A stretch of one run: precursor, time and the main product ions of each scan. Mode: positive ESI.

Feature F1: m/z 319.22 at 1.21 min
[162.97, 100]
[240.99, 39]
[180.98, 38]
[238.97, 8]
[240.13, 7]
[282.13, 7]
[90.11, 6]
[239.45, 6]
[111.12, 6]
[242.00, 6]
[163.97, 6]
[239.13, 6]
[319.22, 6]
[164.98, 5]

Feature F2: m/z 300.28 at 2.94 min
[300.28, 100]
[259.97, 7]
[140.15, 7]
[189.10, 7]
[300.20, 7]
[200.01, 6]
[212.91, 6]
[263.73, 6]
[224.11, 6]
[107.08, 6]
[179.96, 6]
[282.82, 6]
[157.08, 6]
[300.24, 6]

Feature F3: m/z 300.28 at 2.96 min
[300.28, 100]
[291.77, 7]
[140.14, 6]
[222.00, 4]
[269.17, 4]
[217.96, 4]
[171.13, 3]
[207.67, 3]
[257.25, 3]
[262.04, 3]
[232.95, 3]
[140.05, 3]
[268.94, 3]
[133.07, 3]

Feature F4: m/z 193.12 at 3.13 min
[193.12, 100]
[137.10, 13]
[119.53, 12]
[100.12, 11]
[164.08, 11]
[64.31, 10]
[136.58, 10]
[144.05, 10]
[171.59, 10]
[52.49, 9]
[191.11, 9]
[108.01, 9]
[111.04, 9]
[143.98, 9]

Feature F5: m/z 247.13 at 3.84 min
[247.13, 100]
[135.06, 11]
[111.08, 8]
[231.90, 7]
[160.08, 6]
[212.95, 6]
[189.66, 6]
[205.13, 6]
[221.15, 6]
[140.14, 6]
[181.07, 6]
[191.57, 5]
[191.78, 5]
[165.63, 5]

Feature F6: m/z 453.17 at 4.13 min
[453.17, 100]
[375.19, 9]
[374.91, 9]
[184.07, 9]
[372.38, 9]
[256.12, 8]
[219.21, 8]
[284.25, 8]
[340.34, 7]
[420.38, 7]
[392.28, 7]
[144.98, 7]
[250.01, 7]
[298.84, 7]

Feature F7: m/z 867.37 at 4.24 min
[453.17, 100]
[454.17, 34]
[455.17, 21]
[454.24, 11]
[411.81, 8]
[488.27, 8]
[437.19, 7]
[780.25, 7]
[218.93, 7]
[784.86, 6]
[438.20, 6]
[448.94, 6]
[792.30, 6]
[626.82, 6]

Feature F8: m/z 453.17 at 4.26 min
[453.17, 100]
[255.12, 6]
[202.07, 5]
[234.34, 5]
[317.90, 5]
[409.00, 5]
[428.98, 5]
[404.86, 4]
[384.13, 4]
[451.24, 4]

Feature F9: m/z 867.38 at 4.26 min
[453.17, 100]
[454.17, 27]
[455.17, 17]
[451.23, 6]
[743.36, 5]
[305.32, 5]
[409.22, 5]
[329.24, 5]
[722.34, 5]
[772.03, 5]
[772.80, 5]
[401.05, 4]
[448.35, 4]
[84.16, 4]

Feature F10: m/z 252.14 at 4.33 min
[252.14, 100]
[105.07, 22]
[224.14, 16]
[104.06, 7]
[246.23, 7]
[91.57, 7]
[202.87, 6]
[104.10, 6]
[146.10, 6]
[58.48, 6]
[83.21, 6]
[132.03, 6]
[191.17, 6]
[234.95, 6]

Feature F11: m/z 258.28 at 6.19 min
[258.28, 100]
[256.30, 24]
[219.11, 9]
[254.97, 9]
[217.12, 9]
[175.97, 9]
[245.12, 8]
[136.12, 8]
[147.11, 8]
[133.10, 8]
[256.26, 8]
[258.15, 8]
[258.33, 7]
[111.08, 7]

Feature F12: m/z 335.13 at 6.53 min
[335.13, 100]
[335.22, 8]
[108.97, 7]
[332.16, 6]
[335.19, 6]
[256.31, 6]
[290.90, 6]
[172.97, 6]
[229.01, 6]
[315.19, 6]
[292.19, 6]
[135.06, 5]
[257.98, 5]
[324.77, 5]

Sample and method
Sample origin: Cyanobacteria
Mass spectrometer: maXis
Preparation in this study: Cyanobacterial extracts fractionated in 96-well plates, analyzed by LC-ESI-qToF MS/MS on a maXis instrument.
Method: LC-ESI-qToF MS/MS, maXis
Data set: Cyanobacteria
